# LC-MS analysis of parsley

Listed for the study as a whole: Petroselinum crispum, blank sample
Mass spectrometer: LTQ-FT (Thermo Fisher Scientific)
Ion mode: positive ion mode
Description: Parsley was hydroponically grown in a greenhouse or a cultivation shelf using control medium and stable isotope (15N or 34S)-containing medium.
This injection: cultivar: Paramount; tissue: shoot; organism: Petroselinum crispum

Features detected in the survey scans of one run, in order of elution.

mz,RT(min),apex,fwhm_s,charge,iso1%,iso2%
471.1296,45.61,2.7e4,9,-,-,-
652.3388,45.61,2.1e4,13,-,-,-
516.2085,45.64,1.1e5,20,1,24,-
526.2223,45.64,6.6e4,24,-,-,-
581.6136,45.64,6.4e4,23,-,-,-
650.0352,45.64,5.5e4,30,-,-,-
696.4394,45.64,4.9e4,13,1,30,-
613.9272,45.64,4.7e4,20,-,-,-
690.6613,45.64,4.3e4,24,-,-,-
480.4646,45.64,4.3e4,20,-,-,-
552.5324,45.64,3.9e4,27,-,-,-
736.7031,45.64,3.7e4,30,-,-,-
442.0330,45.64,3.4e4,13,-,-,-
566.1288,45.64,3.2e4,9,-,-,-
850.0387,45.64,3.1e4,34,-,-,-
409.2889,45.64,2.7e4,7,-,-,-
493.1322,45.64,2.5e4,20,-,-,-
789.3261,45.64,2.2e4,11,-,-,-
113.0333,45.67,3.0e4,6,-,-,-
581.6049,45.73,5.1e4,19,-,-,-
522.2922,45.73,3.8e4,13,-,-,-
1105.0342,45.73,2.7e4,25,-,-,-
567.5319,45.77,2.2e4,25,-,-,-
697.1994,45.77,2.1e4,27,-,-,-
589.1930,45.80,1.1e5,23,1,28,-
566.1733,45.80,6.1e4,25,1,21,-
581.6224,45.80,4.4e4,19,-,-,-
526.2296,45.80,4.0e4,17,-,-,-
113.0334,45.80,3.9e4,19,-,-,-
650.0452,45.80,3.7e4,13,-,-,-
736.7161,45.80,2.6e4,11,-,-,-
271.0604,45.80,2.4e4,21,-,-,-
552.5396,45.80,2.3e4,15,-,-,-
1129.1897,45.83,4.4e4,31,-,-,-
561.1758,45.83,3.2e4,15,-,-,-
569.1891,45.83,3.1e4,15,-,-,-
624.2307,45.83,2.1e4,19,-,-,-
451.2012,45.86,2.4e4,21,-,-,-
415.1606,45.89,6.1e4,21,1,18,-
671.2566,45.92,5.0e4,19,1,37,-
